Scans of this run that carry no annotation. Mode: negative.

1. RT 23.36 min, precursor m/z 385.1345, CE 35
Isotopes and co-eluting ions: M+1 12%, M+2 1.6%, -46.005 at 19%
339.1526 (999)

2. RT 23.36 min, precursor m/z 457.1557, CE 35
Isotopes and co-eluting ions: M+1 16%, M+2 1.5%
216.2057 (251), 295.0781 (740), 300.9077 (204), 322.2715 (199), 342.2346 (397), 364.9348 (336), 384.1125 (193), 391.6949 (275), 394.1566 (496), 410.1989 (222), 411.0490 (999), 421.2091 (296), 422.2467 (206), 439.2575 (251)

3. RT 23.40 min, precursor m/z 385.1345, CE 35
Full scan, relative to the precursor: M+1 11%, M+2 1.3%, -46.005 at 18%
339.2050 (999)

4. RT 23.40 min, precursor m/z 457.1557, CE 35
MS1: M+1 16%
280.0847 (252), 287.9715 (461), 311.1721 (183), 324.9888 (171), 351.1115 (528), 368.9180 (519), 370.1227 (110), 371.0441 (137), 373.3102 (999), 381.2737 (150), 395.3800 (104), 399.0418 (143), 411.2503 (741), 413.4028 (316)

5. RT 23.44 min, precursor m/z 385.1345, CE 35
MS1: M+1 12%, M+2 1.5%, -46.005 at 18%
339.1735 (999)

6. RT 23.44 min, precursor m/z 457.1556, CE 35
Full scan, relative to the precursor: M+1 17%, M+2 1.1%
258.8262 (196), 267.2017 (417), 287.9617 (247), 290.8061 (204), 311.2739 (264), 325.2110 (999), 341.3890 (947), 347.1093 (282), 353.1610 (537), 394.9875 (242), 409.1332 (693), 410.9684 (499), 421.2024 (648), 439.2015 (354)

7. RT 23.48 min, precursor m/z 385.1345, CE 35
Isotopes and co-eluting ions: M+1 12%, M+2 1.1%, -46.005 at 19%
339.1799 (999)

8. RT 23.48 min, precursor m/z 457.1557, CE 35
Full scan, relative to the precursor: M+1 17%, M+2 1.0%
262.7588 (132), 339.2792 (595), 341.3596 (215), 369.1718 (90), 381.1695 (208), 383.1064 (324), 395.6765 (357), 409.1514 (168), 411.3755 (999), 413.0614 (175), 421.1545 (358), 439.2021 (799)

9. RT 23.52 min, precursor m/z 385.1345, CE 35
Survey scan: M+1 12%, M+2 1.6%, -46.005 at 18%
339.1691 (999)

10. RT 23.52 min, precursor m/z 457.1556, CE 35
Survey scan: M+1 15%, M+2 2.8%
221.1011 (146), 250.9943 (242), 261.1145 (447), 313.1429 (218), 334.2812 (164), 339.2175 (606), 365.1101 (828), 369.2300 (756), 380.8987 (512), 398.7685 (171), 410.9565 (999), 413.0247 (463), 421.5103 (248), 439.1089 (313)

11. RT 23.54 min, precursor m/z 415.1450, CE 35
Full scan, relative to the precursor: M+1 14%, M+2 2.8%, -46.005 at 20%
339.2135 (28), 369.1325 (999)

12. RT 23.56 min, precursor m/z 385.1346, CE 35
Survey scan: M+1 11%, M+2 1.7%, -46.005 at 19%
339.1680 (999)

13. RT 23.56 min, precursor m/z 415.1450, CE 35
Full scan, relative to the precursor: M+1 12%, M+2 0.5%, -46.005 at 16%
369.1721 (999)

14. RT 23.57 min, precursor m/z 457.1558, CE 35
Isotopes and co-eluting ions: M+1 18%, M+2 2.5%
235.0858 (180), 249.1063 (368), 288.1297 (350), 329.2719 (187), 339.2435 (551), 341.3920 (291), 351.2937 (224), 357.1126 (295), 369.2139 (379), 411.0929 (999), 413.1870 (210), 421.1429 (192), 425.2890 (228), 439.1007 (423)

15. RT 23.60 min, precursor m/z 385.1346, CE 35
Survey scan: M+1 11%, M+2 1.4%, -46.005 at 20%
339.1401 (999)

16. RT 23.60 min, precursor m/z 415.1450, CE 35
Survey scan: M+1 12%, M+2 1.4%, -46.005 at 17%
369.2002 (999)

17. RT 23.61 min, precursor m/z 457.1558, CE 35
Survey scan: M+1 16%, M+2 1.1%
188.9840 (140), 247.8605 (167), 259.0311 (171), 295.0742 (129), 313.3448 (475), 342.2793 (161), 350.1499 (158), 367.2980 (152), 369.2686 (955), 383.1120 (201), 410.9349 (755), 412.2470 (344), 434.8578 (485), 439.2184 (999)

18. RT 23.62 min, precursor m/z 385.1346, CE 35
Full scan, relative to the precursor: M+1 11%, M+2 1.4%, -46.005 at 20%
339.2757 (103), 340.2487 (999)

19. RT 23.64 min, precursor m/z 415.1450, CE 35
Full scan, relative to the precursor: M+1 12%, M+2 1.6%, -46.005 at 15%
369.1844 (999)

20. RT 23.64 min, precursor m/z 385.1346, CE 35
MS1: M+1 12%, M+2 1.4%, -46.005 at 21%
339.1810 (999)

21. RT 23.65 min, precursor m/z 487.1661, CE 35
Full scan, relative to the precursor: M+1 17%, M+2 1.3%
267.0822 (206), 306.7118 (277), 339.1041 (579), 341.0954 (417), 351.1245 (203), 369.1047 (407), 405.8588 (210), 407.1132 (225), 411.2287 (652), 440.1308 (999), 441.1958 (924), 450.7640 (271), 457.2282 (505), 469.0701 (736)

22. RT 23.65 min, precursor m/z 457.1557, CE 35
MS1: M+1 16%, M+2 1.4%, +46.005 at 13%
221.2596 (63), 288.0030 (131), 295.0430 (155), 367.3383 (92), 369.3482 (668), 371.7932 (178), 383.0248 (56), 393.1314 (96), 411.1174 (999), 413.1420 (277), 413.9688 (84), 420.8424 (151), 434.3307 (301), 439.1613 (432)

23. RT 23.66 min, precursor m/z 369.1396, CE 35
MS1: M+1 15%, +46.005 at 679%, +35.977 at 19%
112.9423 (61), 142.8475 (34), 158.8651 (49), 161.0127 (292), 207.0136 (999)

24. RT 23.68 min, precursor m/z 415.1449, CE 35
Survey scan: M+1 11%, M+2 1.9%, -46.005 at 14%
369.1836 (999)

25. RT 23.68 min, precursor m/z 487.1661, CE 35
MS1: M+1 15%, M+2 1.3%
144.8234 (113), 147.0303 (227), 217.1917 (162), 238.9401 (153), 262.1298 (152), 341.2122 (926), 370.4167 (130), 385.3685 (161), 395.3352 (111), 411.0977 (155), 440.1779 (999), 441.3671 (839), 469.3232 (730), 477.1208 (422)

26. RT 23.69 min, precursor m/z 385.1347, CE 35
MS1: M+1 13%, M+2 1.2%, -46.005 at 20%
339.1489 (999)

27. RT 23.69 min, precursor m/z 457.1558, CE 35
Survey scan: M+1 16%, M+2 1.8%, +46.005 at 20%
157.1135 (82), 232.1192 (73), 319.1971 (116), 339.2738 (76), 341.3163 (109), 369.3533 (481), 383.2702 (268), 384.6612 (107), 395.1811 (141), 411.0805 (999), 413.0419 (654), 414.2212 (244), 419.1503 (71), 439.1301 (365)

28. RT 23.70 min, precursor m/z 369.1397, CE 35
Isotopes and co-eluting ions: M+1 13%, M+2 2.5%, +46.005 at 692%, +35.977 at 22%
112.9766 (62), 142.9179 (38), 158.9806 (51), 160.9106 (320), 207.0590 (999)

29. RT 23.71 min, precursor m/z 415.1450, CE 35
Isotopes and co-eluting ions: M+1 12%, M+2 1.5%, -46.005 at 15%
369.2030 (999)

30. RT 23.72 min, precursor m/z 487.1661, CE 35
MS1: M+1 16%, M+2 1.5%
227.1021 (572), 257.1541 (325), 306.9066 (565), 324.7466 (386), 338.9301 (700), 341.2457 (401), 354.8960 (651), 374.9663 (245), 382.0414 (610), 395.1978 (619), 440.2030 (736), 441.1217 (813), 468.4310 (624), 469.2419 (999)

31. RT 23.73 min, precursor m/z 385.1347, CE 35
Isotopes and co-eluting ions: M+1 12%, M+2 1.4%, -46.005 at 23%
339.1673 (999)

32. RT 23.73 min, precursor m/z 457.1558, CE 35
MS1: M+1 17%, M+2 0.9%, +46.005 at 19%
262.0322 (96), 287.8239 (74), 295.0845 (261), 313.1884 (413), 323.2468 (191), 326.3323 (152), 333.2370 (237), 340.3997 (75), 369.1467 (317), 393.1160 (73), 411.1715 (999), 412.8661 (506), 421.3684 (118), 439.2931 (314)

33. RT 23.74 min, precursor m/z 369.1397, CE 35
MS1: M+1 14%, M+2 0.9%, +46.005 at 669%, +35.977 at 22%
112.9871 (78), 143.0017 (23), 159.0095 (34), 160.9404 (320), 207.0339 (999), 281.0869 (25), 323.1339 (22)

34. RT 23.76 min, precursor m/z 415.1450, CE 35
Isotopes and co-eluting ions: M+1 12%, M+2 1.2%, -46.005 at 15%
369.1872 (999)

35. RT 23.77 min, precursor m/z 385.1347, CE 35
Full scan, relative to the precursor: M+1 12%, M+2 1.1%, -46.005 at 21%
339.1754 (999)

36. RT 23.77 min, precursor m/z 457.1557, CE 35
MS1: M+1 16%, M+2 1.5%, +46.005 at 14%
169.0488 (88), 277.1888 (245), 287.7448 (148), 296.3679 (113), 329.1514 (271), 341.1791 (85), 359.2048 (213), 368.0497 (104), 369.2144 (536), 405.6783 (224), 411.2893 (895), 413.0488 (172), 414.2740 (298), 439.1773 (999)

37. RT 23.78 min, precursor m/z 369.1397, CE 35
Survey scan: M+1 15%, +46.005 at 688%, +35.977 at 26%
112.9745 (61), 142.9912 (43), 158.9725 (36), 161.0131 (297), 207.0445 (999), 253.9453 (44), 281.0705 (110), 281.8949 (30), 323.1577 (79), 349.1408 (22), 351.2023 (28)

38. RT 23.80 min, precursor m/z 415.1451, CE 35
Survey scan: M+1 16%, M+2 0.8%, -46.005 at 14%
369.2632 (999)

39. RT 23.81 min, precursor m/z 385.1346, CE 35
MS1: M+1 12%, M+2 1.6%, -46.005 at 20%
339.1842 (999)

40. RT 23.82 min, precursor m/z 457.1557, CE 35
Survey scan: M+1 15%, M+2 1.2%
231.8878 (133), 238.1455 (87), 256.8683 (136), 261.1337 (78), 341.2111 (154), 359.1641 (123), 373.2364 (350), 375.9322 (94), 384.9777 (266), 411.0616 (999), 414.0900 (74), 419.3778 (86), 421.1985 (214), 439.1657 (842)

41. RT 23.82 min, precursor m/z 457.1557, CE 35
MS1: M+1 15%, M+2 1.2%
248.1538 (56), 306.1646 (107), 307.3370 (73), 344.0150 (75), 367.0830 (76), 369.3581 (99), 399.3117 (52), 413.1748 (999), 414.4706 (58), 415.1003 (178), 424.3012 (57), 429.4463 (48), 440.7160 (150), 441.3298 (107)

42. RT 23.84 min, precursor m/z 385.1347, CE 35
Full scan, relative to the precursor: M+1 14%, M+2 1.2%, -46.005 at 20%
339.1744 (999)

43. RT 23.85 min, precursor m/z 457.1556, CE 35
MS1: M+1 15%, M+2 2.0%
232.1107 (143), 263.2585 (572), 281.3521 (179), 287.6914 (231), 313.2043 (239), 328.1293 (573), 336.0554 (257), 341.1671 (999), 369.4249 (143), 411.0750 (401), 413.2018 (523), 419.4173 (161), 426.3145 (124), 439.1975 (335)

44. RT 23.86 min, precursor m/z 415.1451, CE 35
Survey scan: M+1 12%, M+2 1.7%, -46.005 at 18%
307.0792 (23), 369.2910 (999)

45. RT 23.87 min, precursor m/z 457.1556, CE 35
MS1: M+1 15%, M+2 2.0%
235.0622 (32), 294.0396 (28), 300.3400 (36), 306.0797 (50), 311.0591 (27), 314.0924 (36), 325.8021 (30), 370.3883 (35), 395.0688 (27), 397.2303 (114), 413.2562 (999), 415.2230 (175), 440.5303 (111), 441.3831 (167)

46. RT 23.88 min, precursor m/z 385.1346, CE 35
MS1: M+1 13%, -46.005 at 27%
339.1885 (999)

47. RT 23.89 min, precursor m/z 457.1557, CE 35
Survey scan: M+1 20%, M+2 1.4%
231.8094 (177), 237.9294 (185), 276.1444 (152), 277.0182 (85), 341.2718 (462), 342.2933 (173), 357.9849 (203), 369.0563 (148), 385.1665 (236), 411.1607 (498), 413.1993 (169), 414.3624 (490), 421.0505 (573), 439.0955 (999)

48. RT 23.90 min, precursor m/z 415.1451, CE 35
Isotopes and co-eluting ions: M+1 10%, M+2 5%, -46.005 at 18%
234.0606 (21), 307.0939 (36), 369.1778 (999)

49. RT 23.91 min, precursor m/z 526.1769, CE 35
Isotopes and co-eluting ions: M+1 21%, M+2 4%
182.9046 (125), 307.1721 (328), 345.2363 (521), 358.9670 (999), 393.9461 (169), 396.4821 (301), 434.4396 (195), 435.4047 (225), 438.3666 (567), 453.2180 (99), 455.0722 (129), 470.0636 (232), 482.1140 (786), 483.3314 (99)

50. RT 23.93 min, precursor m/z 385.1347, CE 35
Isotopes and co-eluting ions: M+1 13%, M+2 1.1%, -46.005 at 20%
339.1602 (999)

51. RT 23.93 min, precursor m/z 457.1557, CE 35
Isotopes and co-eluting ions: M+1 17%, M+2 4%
166.9944 (115), 281.0708 (97), 325.3487 (79), 341.2747 (999), 342.2554 (190), 360.8780 (82), 369.0856 (259), 381.4613 (138), 383.1292 (383), 394.8676 (94), 411.1079 (387), 413.7819 (121), 421.2978 (128), 438.8446 (185)

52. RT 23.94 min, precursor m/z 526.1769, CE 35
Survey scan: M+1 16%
182.8325 (138), 288.0791 (190), 330.2297 (226), 344.0259 (116), 345.2313 (465), 358.9763 (565), 364.2709 (87), 380.1909 (227), 390.1744 (370), 407.8773 (168), 480.3223 (208), 481.8309 (999), 483.4035 (809), 508.1102 (933)

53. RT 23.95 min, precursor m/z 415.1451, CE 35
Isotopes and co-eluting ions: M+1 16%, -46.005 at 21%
234.0851 (41), 306.9391 (52), 369.2500 (999)

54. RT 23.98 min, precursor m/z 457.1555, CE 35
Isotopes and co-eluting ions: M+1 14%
175.0425 (117), 237.7551 (91), 281.2270 (122), 294.9505 (93), 313.3041 (81), 341.1682 (999), 342.4209 (97), 368.8022 (165), 394.2343 (77), 411.2533 (560), 413.2725 (196), 421.3139 (142), 437.4473 (118), 439.1830 (247)

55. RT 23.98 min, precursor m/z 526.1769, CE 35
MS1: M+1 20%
222.9871 (109), 241.1737 (110), 284.0963 (193), 307.2208 (300), 320.9138 (299), 345.2077 (720), 358.9757 (999), 438.1765 (291), 453.8652 (270), 480.2752 (271), 481.8325 (469), 482.4466 (347), 491.9751 (118), 508.4394 (413)

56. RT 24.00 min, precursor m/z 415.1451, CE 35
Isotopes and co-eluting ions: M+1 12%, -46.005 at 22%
306.9102 (35), 369.1971 (999)

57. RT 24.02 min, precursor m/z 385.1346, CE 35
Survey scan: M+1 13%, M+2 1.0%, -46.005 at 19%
339.1744 (999)

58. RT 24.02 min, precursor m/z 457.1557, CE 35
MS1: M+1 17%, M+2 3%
180.0442 (53), 281.1027 (89), 339.1631 (40), 341.1179 (999), 342.3101 (85), 359.3276 (60), 369.1913 (71), 385.2413 (43), 395.4026 (68), 397.3005 (75), 411.3016 (189), 413.5088 (37), 421.1724 (79), 438.9975 (159)

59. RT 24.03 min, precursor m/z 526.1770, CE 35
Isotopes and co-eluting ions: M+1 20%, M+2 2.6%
274.9744 (151), 344.9314 (349), 354.2047 (303), 359.0319 (895), 389.9853 (225), 394.4036 (235), 425.8734 (143), 452.6971 (131), 478.3235 (160), 482.1111 (999), 491.0750 (206), 506.1436 (215), 508.2914 (489), 511.8660 (183)

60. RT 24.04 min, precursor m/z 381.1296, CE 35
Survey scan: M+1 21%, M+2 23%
199.0929 (35), 201.1211 (110), 226.0823 (23), 243.1196 (81), 261.0483 (999), 273.1096 (65), 291.1339 (35), 319.2892 (34), 337.2291 (27), 363.1755 (264)

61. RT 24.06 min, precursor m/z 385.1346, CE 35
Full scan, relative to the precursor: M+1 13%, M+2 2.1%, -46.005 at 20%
339.1741 (999)

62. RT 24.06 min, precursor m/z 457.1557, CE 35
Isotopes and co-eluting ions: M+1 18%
231.7902 (25), 241.2886 (34), 281.1994 (35), 288.0287 (32), 307.9409 (61), 339.0781 (34), 341.1675 (999), 369.2513 (66), 395.1137 (38), 397.2540 (58), 411.4242 (71), 413.1049 (85), 414.1878 (31), 439.3283 (75)

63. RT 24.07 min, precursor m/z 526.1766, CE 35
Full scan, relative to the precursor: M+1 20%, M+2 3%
256.0627 (124), 299.9263 (155), 344.9996 (786), 358.9133 (999), 364.3036 (509), 369.2338 (263), 393.8377 (397), 397.0576 (440), 404.2440 (164), 407.8213 (182), 426.4253 (123), 442.1540 (195), 481.7852 (575), 508.4059 (409)

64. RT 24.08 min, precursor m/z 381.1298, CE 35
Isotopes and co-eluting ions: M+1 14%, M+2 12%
199.0710 (35), 201.1820 (143), 243.1970 (94), 261.1668 (999), 273.1806 (65), 291.1388 (27), 319.2190 (21), 337.1421 (35), 363.1548 (319)

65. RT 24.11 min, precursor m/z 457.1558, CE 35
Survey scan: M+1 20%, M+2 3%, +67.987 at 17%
161.1429 (27), 179.0498 (35), 341.2068 (999), 411.1413 (69), 413.2184 (21), 419.1774 (22), 425.8744 (25), 439.2387 (44)

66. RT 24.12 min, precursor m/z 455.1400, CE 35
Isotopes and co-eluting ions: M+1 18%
175.0422 (28), 272.0547 (43), 325.1884 (35), 326.0279 (36), 339.1718 (999), 341.3422 (45), 367.0276 (27), 381.3507 (37), 383.2161 (37), 391.3983 (27), 409.1914 (168), 410.4513 (103), 411.3390 (89), 437.0589 (146)

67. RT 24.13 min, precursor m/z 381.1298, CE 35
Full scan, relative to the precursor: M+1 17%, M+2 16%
199.1826 (29), 201.1575 (90), 226.1169 (21), 243.1493 (98), 261.1734 (999), 273.0970 (95), 301.0256 (22), 319.1636 (26), 363.1387 (235)

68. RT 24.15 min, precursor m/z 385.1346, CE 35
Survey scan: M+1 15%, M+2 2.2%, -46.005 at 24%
339.1487 (999)

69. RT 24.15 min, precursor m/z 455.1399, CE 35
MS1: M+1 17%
253.9841 (29), 269.1638 (22), 272.1088 (21), 307.1700 (28), 339.2054 (999), 363.4426 (100), 370.2910 (29), 373.7901 (25), 409.2013 (53), 410.1683 (23), 411.1246 (89), 437.1750 (94), 437.9314 (25)

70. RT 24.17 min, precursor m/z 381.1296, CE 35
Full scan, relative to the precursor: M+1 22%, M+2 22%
199.0747 (26), 201.0620 (85), 226.0254 (26), 243.1588 (84), 261.1698 (999), 273.0475 (46), 291.1796 (24), 319.1630 (22), 363.2331 (250)

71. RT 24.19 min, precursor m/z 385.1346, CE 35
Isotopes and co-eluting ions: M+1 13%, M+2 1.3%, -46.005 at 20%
339.1495 (999)

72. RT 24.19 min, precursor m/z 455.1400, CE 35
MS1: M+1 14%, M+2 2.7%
293.2895 (23), 339.2145 (999), 369.2405 (28), 383.6620 (30), 393.0750 (28), 395.0149 (29), 409.3905 (72), 411.1585 (109), 437.2397 (82)

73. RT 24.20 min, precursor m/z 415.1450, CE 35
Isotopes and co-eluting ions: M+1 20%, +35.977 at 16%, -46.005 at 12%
369.2262 (999)

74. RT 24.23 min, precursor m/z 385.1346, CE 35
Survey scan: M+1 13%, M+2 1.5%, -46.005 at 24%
339.1687 (999)

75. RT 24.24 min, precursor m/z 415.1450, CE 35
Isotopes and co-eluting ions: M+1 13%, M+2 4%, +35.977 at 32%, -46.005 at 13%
299.2016 (21), 369.2337 (999)

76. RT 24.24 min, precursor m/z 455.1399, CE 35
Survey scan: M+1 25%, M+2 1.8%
286.0486 (26), 339.2434 (999), 383.0129 (24), 409.2353 (54), 411.2970 (58), 437.3141 (35)

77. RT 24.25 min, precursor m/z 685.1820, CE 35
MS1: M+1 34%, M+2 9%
216.9806 (24), 303.0940 (62), 321.0656 (85), 345.0934 (98), 479.2274 (66), 497.3075 (21), 521.2057 (253), 539.2036 (117), 581.2764 (234), 625.2532 (827), 666.6334 (46), 667.2624 (999)

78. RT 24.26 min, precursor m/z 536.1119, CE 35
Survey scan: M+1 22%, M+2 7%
254.1433 (115), 323.1860 (108), 341.2264 (324), 373.2172 (378), 383.1832 (135), 407.1175 (298), 426.2070 (71), 435.2405 (73), 452.1384 (429), 461.2202 (116), 470.1884 (999), 484.2493 (196), 502.1688 (614), 518.2249 (936)

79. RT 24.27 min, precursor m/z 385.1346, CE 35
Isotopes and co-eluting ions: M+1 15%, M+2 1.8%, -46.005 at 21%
339.1752 (999)

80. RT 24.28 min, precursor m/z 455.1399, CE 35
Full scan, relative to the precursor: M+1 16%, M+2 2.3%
323.9822 (46), 338.1412 (121), 339.2646 (999), 363.0228 (40), 383.2649 (36), 391.0625 (30), 408.4352 (26), 409.1664 (95), 437.0236 (67)

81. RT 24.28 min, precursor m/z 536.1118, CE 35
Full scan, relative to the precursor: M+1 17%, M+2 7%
254.0467 (167), 323.2084 (157), 341.1828 (264), 373.2053 (353), 383.2820 (154), 407.1283 (248), 426.3431 (87), 452.1994 (361), 458.1805 (65), 461.1853 (66), 470.2094 (999), 484.2705 (251), 502.1761 (463), 518.2486 (878)

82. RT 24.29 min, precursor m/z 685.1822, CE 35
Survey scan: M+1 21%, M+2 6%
303.0895 (67), 321.1006 (74), 345.0989 (68), 363.2201 (22), 479.0031 (38), 521.2678 (246), 539.0108 (46), 581.2365 (157), 625.1591 (420), 667.2314 (999)

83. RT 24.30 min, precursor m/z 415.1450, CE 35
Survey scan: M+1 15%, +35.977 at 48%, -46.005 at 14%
339.2169 (35), 369.1555 (999)

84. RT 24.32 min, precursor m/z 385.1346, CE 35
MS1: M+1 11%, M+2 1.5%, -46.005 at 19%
339.1500 (999)

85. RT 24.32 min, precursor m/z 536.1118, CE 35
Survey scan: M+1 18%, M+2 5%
254.1062 (201), 323.1147 (146), 341.2093 (306), 373.1091 (326), 383.1683 (168), 407.1628 (250), 435.3063 (70), 452.1728 (367), 461.2854 (77), 470.3087 (999), 484.1624 (256), 500.0453 (74), 502.2776 (602), 518.2584 (859)

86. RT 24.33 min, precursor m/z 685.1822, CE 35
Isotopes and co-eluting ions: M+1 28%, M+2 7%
217.0328 (21), 303.2108 (62), 321.2513 (77), 345.1312 (51), 363.2014 (34), 437.2443 (22), 521.2096 (174), 539.2689 (105), 581.2952 (157), 625.2717 (375), 667.2124 (999)

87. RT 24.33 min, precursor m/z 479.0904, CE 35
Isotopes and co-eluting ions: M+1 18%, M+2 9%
197.0269 (102), 231.0215 (80), 284.0497 (158), 344.1971 (51), 350.1801 (101), 357.1959 (227), 369.2145 (776), 395.1784 (54), 401.2408 (350), 413.1705 (725), 417.2937 (61), 435.1613 (999), 445.2783 (62), 461.2035 (230)

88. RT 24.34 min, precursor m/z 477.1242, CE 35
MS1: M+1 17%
156.9402 (167), 160.9846 (84), 175.0277 (185), 217.0505 (301), 277.1963 (469), 287.1842 (83), 301.1988 (177), 319.1863 (287), 337.2450 (999), 355.2477 (86), 415.3041 (76), 417.2003 (178), 431.2061 (80), 459.2298 (403)

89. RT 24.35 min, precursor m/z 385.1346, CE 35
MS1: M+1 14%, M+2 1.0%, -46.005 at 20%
339.1666 (999)

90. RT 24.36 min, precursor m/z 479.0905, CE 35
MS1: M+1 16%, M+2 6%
197.0926 (104), 231.1505 (64), 284.1265 (124), 323.1729 (51), 325.2086 (51), 350.1206 (94), 357.1567 (211), 369.2945 (626), 395.1577 (80), 401.1430 (294), 413.2714 (693), 435.2261 (999), 445.2758 (46), 461.1610 (153)

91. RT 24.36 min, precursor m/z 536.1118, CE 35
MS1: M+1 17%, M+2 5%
254.1329 (150), 323.1527 (116), 341.2099 (334), 373.2525 (298), 383.0299 (117), 407.2576 (227), 426.2949 (88), 435.1885 (97), 440.2214 (76), 452.1650 (356), 470.2390 (999), 484.2322 (200), 502.2771 (509), 518.2362 (838)

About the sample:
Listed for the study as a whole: Petroselinum crispum, blank sample
MS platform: LTQ-FT (Thermo Fisher Scientific)
Sample: treatment: cultivation shelf grown; organism: Petroselinum crispum; tissue: root
Title: LC-MS analysis of parsley
